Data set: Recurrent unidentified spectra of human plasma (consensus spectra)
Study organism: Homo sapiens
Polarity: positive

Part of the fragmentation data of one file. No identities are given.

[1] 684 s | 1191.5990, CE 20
175.0287 : 57, 186.0709 : 71, 204.0817 : 110
274.0874 : 64, 292.0983 : 44, 366.1352 : 142
498.2997 : 44, 611.3847 : 190, 612.3871 : 56
863.4834 : 95, 863.9857 : 79, 965.0235 : 99
965.5258 : 91, 1046.0503 : 802, 1046.5519 : 999
1047.0530 : 533, 1047.5542 : 83, 1191.6013 : 81

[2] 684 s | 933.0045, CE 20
80.9441 : 39, 132.9837 : 19, 134.9993 : 34
175.0308 : 186, 416.2475 : 18, 688.8644 : 18
767.9003 : 18, 810.9129 : 31, 811.4162 : 15
858.4516 : 14, 867.4570 : 34, 867.9570 : 46
924.4977 : 24, 933.0040 : 999

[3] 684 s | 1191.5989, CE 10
104.9356 : 7, 168.8643 : 7, 178.2279 : 7
246.0359 : 6, 283.0879 : 7, 379.1371 : 6
539.5423 : 6, 660.6836 : 7, 854.1773 : 6
1046.0459 : 11, 1046.0527 : 11, 1046.5493 : 90
1047.0433 : 10, 1056.6079 : 7, 1079.7948 : 7
1146.0547 : 7, 1155.5172 : 7, 1191.5983 : 999

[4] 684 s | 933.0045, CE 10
148.3626 : 23, 148.3845 : 24, 175.0306 : 14
933.0039 : 999

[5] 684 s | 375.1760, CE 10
172.0968 : 57, 230.1019 : 71, 281.1497 : 20
284.8906 : 37, 299.1602 : 148, 357.1653 : 135
375.1760 : 999

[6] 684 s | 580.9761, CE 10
580.9759 : 999, 581.3100 : 905

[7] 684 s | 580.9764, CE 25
86.0949 : 203, 101.0694 : 73, 120.0793 : 95
336.6578 : 111, 372.1765 : 252, 372.6782 : 90
414.7211 : 82, 428.7188 : 152, 492.7481 : 252
493.2495 : 130, 537.2772 : 75, 537.6097 : 85
542.6336 : 76, 549.2905 : 71, 575.3014 : 346
575.6353 : 297, 575.9694 : 139, 580.9761 : 999

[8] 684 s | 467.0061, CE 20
86.0959 : 999, 87.0993 : 47, 132.1014 : 467

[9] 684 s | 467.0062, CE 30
60.0439 : 78, 86.0960 : 999, 87.0994 : 50
129.1018 : 101, 132.1015 : 314, 159.0912 : 52

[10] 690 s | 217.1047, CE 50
55.9339 : 999, 56.9643 : 245, 60.0439 : 57
72.9367 : 186, 84.9593 : 149, 90.9473 : 250
104.9868 : 143, 108.9579 : 49, 113.9633 : 56
114.9712 : 506, 118.9422 : 48, 125.9606 : 49
131.9739 : 62, 132.9818 : 71, 135.9450 : 52
136.9529 : 59, 148.9767 : 57, 153.9556 : 50

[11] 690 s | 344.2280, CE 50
56.9639 : 69, 84.9589 : 59, 87.0433 : 43
89.0589 : 999, 133.0852 : 55, 176.9378 : 63

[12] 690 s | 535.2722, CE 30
70.0646 : 191, 84.0438 : 101, 84.0802 : 326
86.0959 : 378, 110.0708 : 854, 129.1017 : 999
239.1135 : 136, 240.1338 : 208, 246.1557 : 183
267.1084 : 414, 324.6656 : 240, 362.1821 : 110
380.1927 : 128, 391.8605 : 184, 392.1949 : 110
430.7345 : 171, 439.7401 : 157, 535.2720 : 357

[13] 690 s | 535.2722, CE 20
86.0957 : 6, 110.0705 : 21, 129.1015 : 25
267.1083 : 13, 324.6654 : 24, 325.1668 : 7
389.1871 : 7, 391.8608 : 13, 392.1947 : 6
430.7345 : 8, 439.7399 : 17, 440.2414 : 7
483.2558 : 9, 517.5122 : 8, 531.0196 : 10
531.2691 : 8, 535.2721 : 999

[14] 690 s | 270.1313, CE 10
135.0027 : 12, 229.0018 : 14, 239.1491 : 5
247.0126 : 23, 270.1311 : 999

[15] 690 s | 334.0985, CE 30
130.0647 : 38, 135.0024 : 18, 149.0230 : 17
264.9314 : 16, 282.9420 : 16, 286.1313 : 364
287.1345 : 36, 334.0983 : 999

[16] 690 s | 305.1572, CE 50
55.9332 : 121, 56.9636 : 469, 84.9587 : 991
91.0530 : 96, 93.0688 : 103, 102.9693 : 233
111.8683 : 107, 116.0008 : 91, 134.0115 : 107
163.8846 : 363, 176.9375 : 99, 180.8874 : 147
181.8954 : 173, 182.8382 : 186, 191.8797 : 94
192.9101 : 100, 226.8932 : 138, 305.1570 : 999

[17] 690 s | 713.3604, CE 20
110.0699 : 37, 239.1133 : 6, 246.1550 : 34
249.0974 : 12, 267.1077 : 108, 324.6649 : 8
380.1919 : 15, 713.3599 : 999

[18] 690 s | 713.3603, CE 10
713.3598 : 899, 713.6939 : 999

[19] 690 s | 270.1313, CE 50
55.0540 : 115, 56.9645 : 999, 57.0696 : 141
67.0540 : 125, 81.0696 : 131, 84.9595 : 495
91.0539 : 107, 93.0696 : 97, 102.9700 : 150
116.0016 : 105, 120.9806 : 100, 134.0122 : 208
155.0014 : 110, 161.0120 : 166, 170.9964 : 98
173.0120 : 336, 176.9382 : 103, 189.0069 : 317

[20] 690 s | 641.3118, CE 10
640.9806 : 6, 641.2151 : 13, 641.2248 : 10
641.3111 : 999

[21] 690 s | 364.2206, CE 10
363.2883 : 6, 364.2205 : 999, 364.3565 : 17

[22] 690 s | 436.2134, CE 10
118.0864 : 21, 136.0758 : 25, 149.0235 : 8
207.1129 : 21, 235.1078 : 60, 236.1111 : 6
377.6738 : 5, 391.2843 : 27, 393.2497 : 7
427.2081 : 5, 436.2133 : 999

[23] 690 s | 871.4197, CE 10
871.4188 : 999

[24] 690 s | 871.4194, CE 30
84.0811 : 203, 120.0810 : 110, 129.1025 : 999
136.0760 : 350, 187.0714 : 77, 207.1130 : 142
229.1548 : 68, 235.1079 : 187, 245.0770 : 332
246.1813 : 348, 276.1708 : 311, 316.1139 : 142
350.1346 : 391, 392.1456 : 125, 393.2495 : 117
451.1820 : 110, 479.1771 : 194, 598.2495 : 60

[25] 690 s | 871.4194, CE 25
84.0812 : 122, 129.1025 : 999, 136.0760 : 250
235.1078 : 174, 245.0771 : 371, 246.1814 : 821
276.1708 : 649, 316.1140 : 160, 350.1347 : 433
392.1453 : 342, 393.2497 : 492, 451.1824 : 175
463.1822 : 173, 479.1772 : 601, 522.2926 : 128
598.2509 : 324, 626.2449 : 245, 871.4194 : 610

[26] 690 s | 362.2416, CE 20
175.0336 : 11, 251.0927 : 15, 269.1033 : 12
339.0725 : 28, 339.2210 : 7, 362.2414 : 999

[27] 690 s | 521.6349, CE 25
70.0654 : 469, 84.0446 : 71, 84.0810 : 68
86.0967 : 370, 101.0712 : 89, 129.1024 : 122
229.1548 : 999, 230.1584 : 107, 240.1344 : 80
264.2686 : 134, 265.2721 : 140, 309.6716 : 75
316.1870 : 89, 366.2135 : 127, 366.7091 : 65
503.5015 : 227, 515.9629 : 77, 516.2949 : 72

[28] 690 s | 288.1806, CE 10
90.9766 : 11, 201.0069 : 8, 205.0021 : 6
219.0177 : 8, 220.9345 : 28, 222.9914 : 6
223.9946 : 12, 228.1594 : 39, 241.0019 : 16
242.0053 : 27, 242.1750 : 18, 247.0123 : 66
247.8926 : 5, 265.0227 : 47, 265.9032 : 51
270.1699 : 28, 283.9140 : 7, 288.1805 : 999

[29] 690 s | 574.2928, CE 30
56.0492 : 277, 60.0441 : 451, 70.0649 : 187
84.0442 : 395, 84.0806 : 262, 86.0962 : 370
102.0547 : 543, 104.0526 : 488, 129.1020 : 999
130.0496 : 337, 148.0601 : 319, 201.0869 : 122
209.0917 : 91, 213.0869 : 156, 215.1389 : 185
226.1184 : 260, 240.1341 : 104, 244.1287 : 113

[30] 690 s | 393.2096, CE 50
56.9640 : 29, 57.0690 : 19, 70.0643 : 28
72.0799 : 11, 80.9470 : 19, 84.9589 : 38
86.0956 : 16, 110.0705 : 13, 120.0800 : 12
134.0957 : 30, 149.0226 : 52, 150.0259 : 28
175.9071 : 9, 192.9101 : 16, 193.9179 : 9
210.9205 : 14, 322.2526 : 10, 393.2093 : 999
